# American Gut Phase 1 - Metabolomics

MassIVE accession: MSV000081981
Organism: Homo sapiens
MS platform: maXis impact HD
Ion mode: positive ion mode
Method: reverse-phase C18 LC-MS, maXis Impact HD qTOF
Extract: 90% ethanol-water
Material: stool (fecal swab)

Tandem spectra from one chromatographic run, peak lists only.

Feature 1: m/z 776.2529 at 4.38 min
89.0623 75%
124.0849 23%
133.0901 100%
146.0988 18%
155.1038 20%
177.1180 73%
199.1325 27%
221.1460 45%
243.1602 26%
265.1743 22%

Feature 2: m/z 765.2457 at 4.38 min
87.0466 22%
89.0624 83%
102.0708 21%
124.0849 28%
133.0901 100%
155.1041 19%
177.1181 67%
199.1326 23%
221.1461 42%
243.1606 21%

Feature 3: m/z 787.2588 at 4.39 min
87.0469 20%
89.0625 82%
102.0709 16%
124.0851 22%
133.0901 100%
177.1181 60%
199.1321 19%
221.1461 36%
243.1601 17%
265.1745 20%

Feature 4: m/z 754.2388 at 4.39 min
87.0465 22%
89.0622 86%
102.0706 20%
124.0848 27%
133.0900 100%
146.0981 20%
177.1178 65%
199.1319 21%
221.1463 35%
265.1744 19%

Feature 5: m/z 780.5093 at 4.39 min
87.0464 21%
89.0623 80%
102.0710 19%
124.0848 25%
133.0901 100%
177.1179 60%
199.1325 16%
221.1457 32%
243.1603 16%
265.1739 17%

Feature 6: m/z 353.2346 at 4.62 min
93.0688 45%
95.0098 41%
121.0662 57%
125.0192 50%
130.0639 45%
157.0997 100%
193.0926 52%
207.1311 52%
283.0520 57%
311.6624 52%

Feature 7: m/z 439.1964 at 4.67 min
128.0543 12%
177.1320 16%
216.0943 12%
219.0988 12%
259.1347 18%
369.6777 13%
437.1943 20%
437.2509 15%
437.2840 17%
439.1997 100%

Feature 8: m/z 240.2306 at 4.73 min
98.9352 4%
130.9781 3%
133.0842 7%
157.0947 3%
166.0771 6%
183.1716 4%
186.1924 5%
190.9978 5%
240.2334 100%

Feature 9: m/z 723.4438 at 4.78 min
133.0839 19%
177.1096 31%
221.1398 13%
259.2118 12%
277.1793 12%
277.2155 100%
278.2120 18%
295.2260 67%
375.1904 12%
393.2042 57%

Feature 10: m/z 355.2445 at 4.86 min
85.0654 8%
131.0899 8%
147.1226 8%
195.0901 8%
238.0639 9%
262.1698 9%
314.3674 9%
353.2705 9%
353.7408 11%
355.2479 100%

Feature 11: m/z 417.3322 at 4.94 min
229.1330 7%
266.2830 100%
267.2876 19%
284.2934 8%
296.2888 7%
381.2094 6%
399.3230 36%
400.3196 7%
415.2583 12%
417.3333 62%

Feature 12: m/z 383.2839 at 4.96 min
171.1372 100%
172.1403 10%
365.2532 11%
366.2564 5%
